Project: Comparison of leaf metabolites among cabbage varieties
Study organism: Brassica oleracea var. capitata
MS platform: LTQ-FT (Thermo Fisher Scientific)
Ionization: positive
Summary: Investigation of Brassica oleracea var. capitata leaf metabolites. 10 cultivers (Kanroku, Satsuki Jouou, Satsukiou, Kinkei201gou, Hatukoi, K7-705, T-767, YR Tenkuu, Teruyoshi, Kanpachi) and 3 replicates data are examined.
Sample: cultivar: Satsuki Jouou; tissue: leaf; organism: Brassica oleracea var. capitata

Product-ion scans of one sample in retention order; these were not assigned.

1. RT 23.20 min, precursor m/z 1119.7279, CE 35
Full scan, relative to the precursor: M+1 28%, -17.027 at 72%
#mass/charge, Relative
328.3445, 698
641.7021, 421
670.0480, 503
675.1636, 333
683.2589, 568
817.0620, 247
1016.4795, 928
1057.0208, 999
1083.4299, 312

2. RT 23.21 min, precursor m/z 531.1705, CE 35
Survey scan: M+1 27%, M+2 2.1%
#mass/charge, Relative
175.1433, 160
207.1036, 977
351.0556, 352
369.0721, 999

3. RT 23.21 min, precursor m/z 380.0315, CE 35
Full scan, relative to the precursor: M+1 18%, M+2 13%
#mass/charge, Relative
311.9871, 999

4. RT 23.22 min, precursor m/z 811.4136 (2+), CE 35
#mass/charge, Relative
666.4639, 75
679.7869, 151
680.4448, 409
722.8613, 124
728.0463, 52
736.6902, 999
737.4969, 269
788.1960, 166
789.0707, 58
793.2657, 82
794.0444, 53
1065.4656, 47
1066.4526, 57
1164.4861, 111
1165.4663, 146
1166.5693, 66
1221.5162, 53
1222.5798, 73

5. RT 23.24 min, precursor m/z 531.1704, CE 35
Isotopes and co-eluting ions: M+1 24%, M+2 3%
#mass/charge, Relative
175.1424, 163
207.0670, 999
351.1163, 334
369.0266, 994

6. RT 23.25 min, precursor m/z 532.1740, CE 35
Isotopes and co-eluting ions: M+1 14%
#mass/charge, Relative
175.0492, 89
176.0090, 44
207.1252, 783
208.1824, 540
351.0327, 150
352.1630, 353
368.9592, 383
370.0989, 999

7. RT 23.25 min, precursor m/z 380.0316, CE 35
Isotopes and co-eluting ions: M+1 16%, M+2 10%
#mass/charge, Relative
311.9042, 999

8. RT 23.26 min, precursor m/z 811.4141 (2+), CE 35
#mass/charge, Relative
666.1114, 159
680.1328, 592
680.9180, 112
722.6724, 176
723.5714, 40
736.3541, 649
737.0249, 999
788.1506, 232
788.9777, 61
793.2609, 82
794.0213, 87
801.8297, 91
994.3647, 42
1065.4872, 93
1066.5930, 57
1164.5129, 164
1165.5286, 147
1166.4938, 49
1221.5229, 66
1222.5454, 73

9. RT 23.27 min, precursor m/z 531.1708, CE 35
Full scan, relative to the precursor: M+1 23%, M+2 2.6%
#mass/charge, Relative
175.1213, 144
207.1026, 968
351.0966, 311
369.0212, 999

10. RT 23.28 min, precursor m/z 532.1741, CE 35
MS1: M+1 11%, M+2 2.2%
#mass/charge, Relative
175.0942, 107
176.0885, 56
207.1021, 860
208.2057, 556
351.1106, 146
352.1756, 319
368.9781, 421
370.0061, 999

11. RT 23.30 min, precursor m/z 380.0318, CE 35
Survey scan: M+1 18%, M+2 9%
#mass/charge, Relative
311.9099, 999

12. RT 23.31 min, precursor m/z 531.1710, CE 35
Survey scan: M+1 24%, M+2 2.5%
#mass/charge, Relative
175.1237, 151
207.1186, 940
351.0752, 338
368.9767, 999

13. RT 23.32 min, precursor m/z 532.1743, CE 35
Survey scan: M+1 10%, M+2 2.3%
#mass/charge, Relative
175.0837, 86
207.1244, 901
208.1910, 590
351.0320, 144
352.1594, 309
369.0541, 450
370.1263, 999

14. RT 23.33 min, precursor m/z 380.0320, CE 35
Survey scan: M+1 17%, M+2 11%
#mass/charge, Relative
311.9186, 999

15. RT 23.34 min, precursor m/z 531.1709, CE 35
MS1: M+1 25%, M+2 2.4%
#mass/charge, Relative
175.1382, 145
207.1299, 999
351.0513, 335
369.0086, 959

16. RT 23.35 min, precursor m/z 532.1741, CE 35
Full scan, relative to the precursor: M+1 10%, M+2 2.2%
#mass/charge, Relative
175.0719, 73
176.0924, 41
207.1227, 748
208.1869, 511
351.1205, 136
352.0697, 284
368.9925, 387
370.0229, 999

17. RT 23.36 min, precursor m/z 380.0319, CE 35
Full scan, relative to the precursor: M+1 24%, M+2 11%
#mass/charge, Relative
311.9570, 999

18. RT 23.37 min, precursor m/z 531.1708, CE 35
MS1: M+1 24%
#mass/charge, Relative
175.1370, 123
207.1220, 936
351.0457, 305
368.9504, 999

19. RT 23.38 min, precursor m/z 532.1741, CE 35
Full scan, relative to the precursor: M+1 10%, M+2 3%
#mass/charge, Relative
175.1324, 80
176.1068, 52
207.1169, 771
208.1862, 534
351.1666, 144
352.1477, 314
369.0768, 372
370.0342, 999

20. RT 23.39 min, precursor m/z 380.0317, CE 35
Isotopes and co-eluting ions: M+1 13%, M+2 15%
#mass/charge, Relative
311.9308, 999

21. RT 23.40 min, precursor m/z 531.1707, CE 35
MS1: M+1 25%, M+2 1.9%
#mass/charge, Relative
175.1762, 179
207.0681, 954
351.0538, 383
369.0155, 999

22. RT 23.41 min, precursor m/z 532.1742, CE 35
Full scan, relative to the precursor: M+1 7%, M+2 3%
#mass/charge, Relative
175.0556, 82
176.1597, 42
207.0901, 806
208.0861, 485
351.1617, 142
352.1691, 317
369.0554, 321
370.1586, 999

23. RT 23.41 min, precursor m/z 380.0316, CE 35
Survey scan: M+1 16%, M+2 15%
#mass/charge, Relative
311.9401, 999

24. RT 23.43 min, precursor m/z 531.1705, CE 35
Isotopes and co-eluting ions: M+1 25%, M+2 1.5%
#mass/charge, Relative
175.1236, 185
207.0760, 999
351.0629, 356
369.0758, 909

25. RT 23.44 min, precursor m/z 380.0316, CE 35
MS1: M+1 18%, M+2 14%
#mass/charge, Relative
311.9064, 999

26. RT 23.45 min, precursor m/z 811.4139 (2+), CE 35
#mass/charge, Relative
665.8120, 59
666.5483, 92
680.1009, 489
681.0253, 104
722.6896, 115
727.6883, 48
736.6142, 999
737.4892, 216
788.1236, 159
789.0087, 71
793.7592, 40
1065.4994, 60
1066.5616, 43
1164.5039, 136
1165.5310, 134
1166.6414, 45
1221.4982, 45
1222.4946, 69

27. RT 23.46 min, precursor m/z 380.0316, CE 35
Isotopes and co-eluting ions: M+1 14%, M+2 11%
#mass/charge, Relative
311.8984, 999

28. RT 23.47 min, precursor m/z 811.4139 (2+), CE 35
#mass/charge, Relative
666.0516, 123
679.8464, 238
680.4760, 362
722.3280, 70
723.0436, 89
728.1127, 45
736.6265, 999
737.4680, 221
788.1009, 156
788.9371, 49
793.2296, 85
794.1641, 49
801.8456, 89
1065.4551, 80
1066.5387, 60
1164.5160, 129
1165.5239, 124
1166.5378, 49
1221.5791, 48
1222.5625, 46

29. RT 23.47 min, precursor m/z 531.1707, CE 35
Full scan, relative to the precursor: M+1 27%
#mass/charge, Relative
175.1368, 146
207.1153, 920
351.0328, 335
369.0278, 999

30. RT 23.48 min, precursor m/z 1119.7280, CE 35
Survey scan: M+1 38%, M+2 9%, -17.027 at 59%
#mass/charge, Relative
436.2785, 127
606.6527, 424
776.9565, 196
905.6890, 165
971.5559, 667
1091.2753, 999
1101.3627, 127

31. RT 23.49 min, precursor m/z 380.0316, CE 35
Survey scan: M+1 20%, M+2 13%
#mass/charge, Relative
311.9508, 999

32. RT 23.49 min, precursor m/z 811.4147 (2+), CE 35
#mass/charge, Relative
666.1805, 139
667.1226, 67
680.1669, 473
680.8989, 210
722.7471, 172
723.4558, 76
728.1092, 64
736.7173, 999
737.4973, 320
788.5595, 261
793.4185, 89
794.1102, 67
1065.4518, 43
1066.4373, 53
1164.4740, 92
1165.5854, 168
1166.6552, 40
1221.6262, 46
1222.6190, 82

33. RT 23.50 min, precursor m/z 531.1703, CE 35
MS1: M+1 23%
#mass/charge, Relative
174.9898, 140
207.1021, 901
350.9037, 350
368.9821, 999

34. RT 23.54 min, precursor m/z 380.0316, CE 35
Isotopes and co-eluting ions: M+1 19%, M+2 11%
#mass/charge, Relative
311.8806, 999

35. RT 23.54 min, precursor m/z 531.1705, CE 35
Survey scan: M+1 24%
#mass/charge, Relative
175.1212, 97
207.0622, 878
351.1188, 313
369.0546, 999

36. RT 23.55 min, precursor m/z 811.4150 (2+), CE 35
#mass/charge, Relative
666.1713, 112
680.2258, 585
680.9650, 165
723.0849, 143
736.7335, 999
737.5595, 368
788.2772, 195
789.0640, 97
793.2607, 59
793.9696, 75
801.7416, 48
995.5379, 44
1065.5088, 58
1066.5897, 60
1164.5410, 125
1165.5269, 175
1166.5892, 63
1221.6079, 48
1222.5403, 54

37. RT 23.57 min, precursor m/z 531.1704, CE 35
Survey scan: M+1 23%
#mass/charge, Relative
175.0966, 169
207.0889, 926
291.0260, 45
351.1122, 276
368.9722, 999

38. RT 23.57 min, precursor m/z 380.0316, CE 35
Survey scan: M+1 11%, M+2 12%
#mass/charge, Relative
311.9318, 999

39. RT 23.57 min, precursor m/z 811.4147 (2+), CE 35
#mass/charge, Relative
666.1011, 136
679.7946, 220
680.4824, 315
722.6724, 135
727.8663, 46
736.6511, 999
737.4518, 209
788.1089, 180
788.9749, 41
793.3920, 79
801.7610, 49
1065.4592, 60
1066.4572, 53
1164.5251, 156
1165.5071, 126
1166.5205, 43
1221.5658, 43
1222.5231, 42

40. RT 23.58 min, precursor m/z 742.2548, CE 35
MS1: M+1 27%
#mass/charge, Relative
292.2544, 86
339.3404, 143
369.0003, 199
414.7240, 86
501.0584, 999
530.8156, 340
553.2049, 99
562.6783, 95
579.5710, 100
600.4357, 216
607.3011, 116
625.3218, 180
627.9247, 154
633.4943, 348
643.7217, 124
646.1390, 112
655.6295, 460
683.2903, 328
711.3664, 349
719.9805, 229
723.9695, 77
724.7015, 365

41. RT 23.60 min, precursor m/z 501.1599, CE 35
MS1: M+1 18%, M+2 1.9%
#mass/charge, Relative
145.1100, 54
177.0912, 924
320.9831, 303
339.0343, 999

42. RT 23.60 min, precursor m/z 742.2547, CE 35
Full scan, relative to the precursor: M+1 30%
#mass/charge, Relative
321.0710, 83
338.8427, 294
450.2610, 55
500.9667, 999
512.1235, 111
515.2106, 91
530.8861, 579
562.0933, 112
568.3417, 75
576.1467, 61
578.9550, 69
580.3819, 55
595.5024, 49
611.2283, 114
618.1840, 54
626.4907, 56
655.7354, 257
666.0964, 82
666.7161, 100
685.7380, 59
693.4050, 582
715.6168, 264

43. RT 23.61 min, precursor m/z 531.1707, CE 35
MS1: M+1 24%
#mass/charge, Relative
175.0473, 105
207.0553, 905
350.9702, 254
368.9865, 999

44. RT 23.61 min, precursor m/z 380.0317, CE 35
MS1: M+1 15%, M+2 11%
#mass/charge, Relative
311.9738, 999

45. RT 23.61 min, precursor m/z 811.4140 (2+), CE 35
#mass/charge, Relative
666.1628, 145
679.7955, 162
680.4644, 417
722.3408, 52
723.1552, 142
727.6833, 41
728.4781, 42
736.6683, 999
737.4769, 227
788.1906, 193
789.0179, 53
793.1440, 44
793.9358, 87
801.8391, 47
1065.4739, 59
1066.4576, 81
1164.5708, 146
1165.5922, 139
1221.5359, 54
1222.5361, 84

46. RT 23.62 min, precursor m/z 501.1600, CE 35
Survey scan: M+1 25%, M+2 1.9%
#mass/charge, Relative
145.0963, 64
177.0729, 999
321.0210, 320
339.0156, 998

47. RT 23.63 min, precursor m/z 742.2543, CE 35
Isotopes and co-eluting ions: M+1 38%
#mass/charge, Relative
228.1596, 51
313.1169, 49
338.9861, 317
369.0887, 58
500.9180, 999
531.0529, 61
555.1904, 65
592.6785, 76
606.1658, 172
627.4364, 57
632.9532, 156
646.1805, 513
655.3638, 323
683.4971, 68
687.1696, 139
693.3101, 90
697.7719, 46
717.7385, 140
723.3951, 45
724.2529, 95
725.2021, 78

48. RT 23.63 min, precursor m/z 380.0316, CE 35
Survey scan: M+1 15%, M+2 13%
#mass/charge, Relative
311.9613, 999

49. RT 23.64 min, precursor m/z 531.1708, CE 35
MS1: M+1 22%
#mass/charge, Relative
175.0396, 181
207.0796, 961
351.0949, 295
369.0344, 999

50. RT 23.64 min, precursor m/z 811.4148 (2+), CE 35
#mass/charge, Relative
665.8977, 79
666.5710, 84
680.1039, 485
680.9848, 97
722.7067, 113
727.7315, 52
736.6297, 999
737.4779, 254
788.1942, 204
788.9970, 55
793.2475, 84
793.9927, 58
801.7734, 51
994.3992, 42
1065.5359, 75
1066.5164, 42
1164.4634, 141
1165.5697, 123
1221.6182, 72
1222.4930, 49

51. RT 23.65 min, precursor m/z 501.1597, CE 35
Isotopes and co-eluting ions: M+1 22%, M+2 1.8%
#mass/charge, Relative
145.0468, 51
177.0854, 999
321.0034, 323
339.0211, 997

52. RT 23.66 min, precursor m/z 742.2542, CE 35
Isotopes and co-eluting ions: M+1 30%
#mass/charge, Relative
321.0477, 143
339.0306, 408
431.0368, 51
500.3561, 234
501.0153, 999
531.0983, 42
534.4417, 45
537.7532, 61
557.5566, 54
607.4104, 68
625.1945, 84
654.9818, 64
655.8597, 222
663.1605, 110
678.1034, 102
679.7318, 56
698.4011, 51
713.2098, 340
723.9558, 124
727.5105, 183

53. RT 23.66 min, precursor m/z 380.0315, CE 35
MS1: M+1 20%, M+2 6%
#mass/charge, Relative
311.9123, 999

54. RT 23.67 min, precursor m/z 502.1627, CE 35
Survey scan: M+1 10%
#mass/charge, Relative
145.1364, 51
177.0729, 815
178.2074, 568
321.1305, 150
322.1254, 287
338.9716, 398
339.9926, 999

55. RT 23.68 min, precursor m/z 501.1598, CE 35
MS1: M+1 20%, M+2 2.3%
#mass/charge, Relative
145.1522, 58
177.0252, 999
321.0945, 287
339.0503, 981

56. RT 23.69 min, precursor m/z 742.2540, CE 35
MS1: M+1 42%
#mass/charge, Relative
321.0713, 73
339.0673, 229
343.0398, 91
369.2207, 53
501.0605, 999
520.4581, 86
530.6245, 67
600.4600, 55
606.4382, 161
607.2913, 94
625.2696, 88
636.0230, 86
660.8423, 100
678.0876, 75
693.3819, 200
706.3531, 60

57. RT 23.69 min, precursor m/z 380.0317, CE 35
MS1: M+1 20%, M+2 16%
#mass/charge, Relative
311.9660, 999

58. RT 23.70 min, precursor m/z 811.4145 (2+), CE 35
#mass/charge, Relative
666.1230, 95
679.8304, 151
680.4465, 454
681.4669, 47
722.4039, 49
723.1833, 89
727.9123, 44
728.6963, 48
736.7247, 999
737.4836, 255
788.3093, 198
789.1697, 78
793.4988, 77
801.9492, 61
1065.4470, 47
1066.4597, 75
1164.7410, 109
1165.6122, 157
1166.5935, 67
1221.6172, 40
1222.6514, 87

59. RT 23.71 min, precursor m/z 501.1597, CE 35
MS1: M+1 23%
#mass/charge, Relative
145.1190, 56
177.0676, 999
321.0269, 295
339.0089, 964

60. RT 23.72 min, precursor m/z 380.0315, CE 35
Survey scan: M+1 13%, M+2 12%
#mass/charge, Relative
311.9526, 999
